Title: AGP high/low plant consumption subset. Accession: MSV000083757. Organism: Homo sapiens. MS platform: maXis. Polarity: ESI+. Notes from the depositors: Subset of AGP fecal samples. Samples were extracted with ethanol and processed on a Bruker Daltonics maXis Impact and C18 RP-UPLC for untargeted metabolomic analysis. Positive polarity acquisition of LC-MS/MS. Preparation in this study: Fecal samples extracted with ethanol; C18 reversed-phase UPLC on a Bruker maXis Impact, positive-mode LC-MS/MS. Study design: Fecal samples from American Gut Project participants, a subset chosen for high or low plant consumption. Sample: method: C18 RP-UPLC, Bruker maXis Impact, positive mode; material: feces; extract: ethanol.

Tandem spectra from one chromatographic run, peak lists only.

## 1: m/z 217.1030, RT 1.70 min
217.1036 100
111.0239 23
137.0634 22
142.9773 19
199.0939 19
147.0690 18
210.9792 17
95.0848 16
175.9754 16
156.1006 14

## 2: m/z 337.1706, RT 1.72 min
337.1701 100
89.0586 20
133.0836 18
144.0807 14
321.1229 13
148.0547 12
90.0633 11
166.0885 11
125.0355 10
251.0764 9

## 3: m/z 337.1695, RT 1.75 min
337.1701 100
89.0583 15
133.0826 13
181.0360 12
232.1348 12
173.0782 10
207.0546 10
283.1713 10
205.0893 9
144.0768 9

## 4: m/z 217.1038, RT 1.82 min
217.1058 100
124.9758 12
152.9446 10
214.9304 8
89.0535 7
155.0720 7
173.0790 6
131.0663 6
153.9552 5
174.9535 5

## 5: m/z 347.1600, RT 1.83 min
347.1632 100
182.0588 29
89.0608 25
257.1018 24
146.9977 18
196.1388 13
345.1816 13
305.8744 11
136.0608 10
205.0139 10

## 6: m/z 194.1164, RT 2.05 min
194.1167 100
135.0417 35
84.9622 21
107.0208 20
139.9645 16
178.9891 16
179.9887 16
170.9754 15
168.9235 15
168.1047 14

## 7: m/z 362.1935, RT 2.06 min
362.1918 100
283.1802 8
87.0443 7
163.0291 6
134.0870 5
89.0601 5
327.0850 5
231.1520 5
329.6952 5
102.0675 5

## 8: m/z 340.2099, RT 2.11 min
89.0593 100
133.0854 78
102.0663 31
124.0796 23
80.0533 15
155.0975 9
107.0680 9
111.0738 9
177.1067 7
168.1071 6

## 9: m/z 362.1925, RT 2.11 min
362.1912 100
89.0594 16
102.0695 9
360.1859 7
133.0825 5
359.6831 5
155.0676 3
163.0262 3
301.0494 3
285.9244 2

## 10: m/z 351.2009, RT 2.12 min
89.0601 100
133.0881 77
177.1106 46
144.0751 38
250.1560 35
166.0891 30
123.1192 21
87.0466 20
221.1383 17
244.1166 15

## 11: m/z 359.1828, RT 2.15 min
359.1811 100
89.0592 74
133.0868 28
144.0765 24
251.0754 22
103.0374 17
277.0949 13
189.0419 12
196.0874 11
233.0660 10

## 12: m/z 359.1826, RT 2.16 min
359.1805 100
133.0841 32
144.0781 31
89.0590 28
103.0378 23
166.0886 17
251.0806 12
151.0632 11
233.0681 11
207.0533 10

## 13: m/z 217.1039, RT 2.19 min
217.1040 100
145.9635 14
111.0425 12
151.9386 11
156.0564 9
149.0105 9
188.1024 8
202.1212 4

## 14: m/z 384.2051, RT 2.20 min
384.2055 100
382.1890 13
89.0579 11
177.1138 10
144.0742 7
381.7064 6
133.0840 4
126.0910 4
130.0844 4
184.0607 4

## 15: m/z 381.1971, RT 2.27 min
381.1966 100
89.0604 52
133.0853 44
177.1115 23
103.0396 21
277.1001 19
251.0807 18
207.0539 16
379.2071 14
218.1029 14

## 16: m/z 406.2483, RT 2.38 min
133.0859 100
89.0604 96
102.0684 33
177.1127 31
124.0806 23
155.0965 21
80.0550 19
142.0906 11
111.0711 9
87.0427 6

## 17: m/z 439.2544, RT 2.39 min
133.0848 100
89.0599 90
177.1119 36
144.0771 36
166.0905 32
188.1044 18
221.1381 15
155.0979 14
102.0664 13
124.0812 13

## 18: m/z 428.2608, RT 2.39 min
89.0593 100
133.0845 99
102.0679 36
177.1118 27
80.0553 24
124.0810 18
146.0950 13
426.2177 12
164.1054 12
166.0892 10

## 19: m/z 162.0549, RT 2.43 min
162.0530 100
144.0472 45
118.0636 41
116.0524 19
116.0002 13
130.0100 13
119.0687 11
142.9570 9
139.0289 9
144.0801 8

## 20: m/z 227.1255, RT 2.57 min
227.1257 100
111.1178 12
181.9516 12
223.0706 9
128.9497 9
90.9477 8
131.0821 8
111.0433 6
139.1125 5
168.9537 5

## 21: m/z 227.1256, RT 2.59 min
227.1250 100
181.9523 12
186.9505 11
202.9816 8
119.0830 8
100.9899 7
194.0821 7
163.9385 7
102.9570 7
121.0996 7

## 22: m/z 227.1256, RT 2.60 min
227.1243 100
118.9480 17
164.1439 15
184.9674 14
181.9453 12
163.9388 12
136.9539 11
202.9775 10
153.0077 7
124.0390 6

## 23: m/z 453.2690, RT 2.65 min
215.1272 100
435.2581 23
303.1825 21
216.1314 13
259.1578 12
133.0875 10
89.0581 10
87.0426 9
391.2330 6
451.2305 6

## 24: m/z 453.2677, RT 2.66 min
215.1261 100
133.0837 14
435.2549 14
89.0603 14
303.1769 13
259.1485 12
87.0460 8
347.2106 7
177.1097 7
451.2720 7

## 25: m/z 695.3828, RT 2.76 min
695.3814 100
133.0888 3
89.0573 2
693.4002 2
93.0694 2
692.3965 2
166.0890 1
419.2257 1
81.0342 1
672.3771 1

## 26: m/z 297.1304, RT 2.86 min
297.1308 100
295.1520 85
95.0850 26
235.1318 21
237.1106 16
153.1268 9
238.1140 7
215.1282 6
236.1292 5
96.0865 5

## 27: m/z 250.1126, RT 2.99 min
182.0491 100
250.1131 72
134.0457 32
165.0239 11
194.0535 10
98.9763 6
180.9206 4
183.0527 3
193.0425 3
184.0523 3

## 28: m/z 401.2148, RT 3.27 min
401.2136 100
399.3448 100
398.3427 19
275.1106 6
126.1282 3
399.2530 3
177.1289 3
147.1159 3
109.1025 2
81.0696 2

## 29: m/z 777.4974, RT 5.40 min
777.4974 100
719.4898 4
284.2673 4
283.2647 3
495.2419 3
720.4955 1
774.5541 1
773.5437 1
496.2450 1
437.2384 1

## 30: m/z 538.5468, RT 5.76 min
283.3236 100
284.3265 17
311.3609 11
255.2851 7
521.5161 5
89.0786 4
312.3621 3
535.4376 3
177.1542 2
133.1124 2
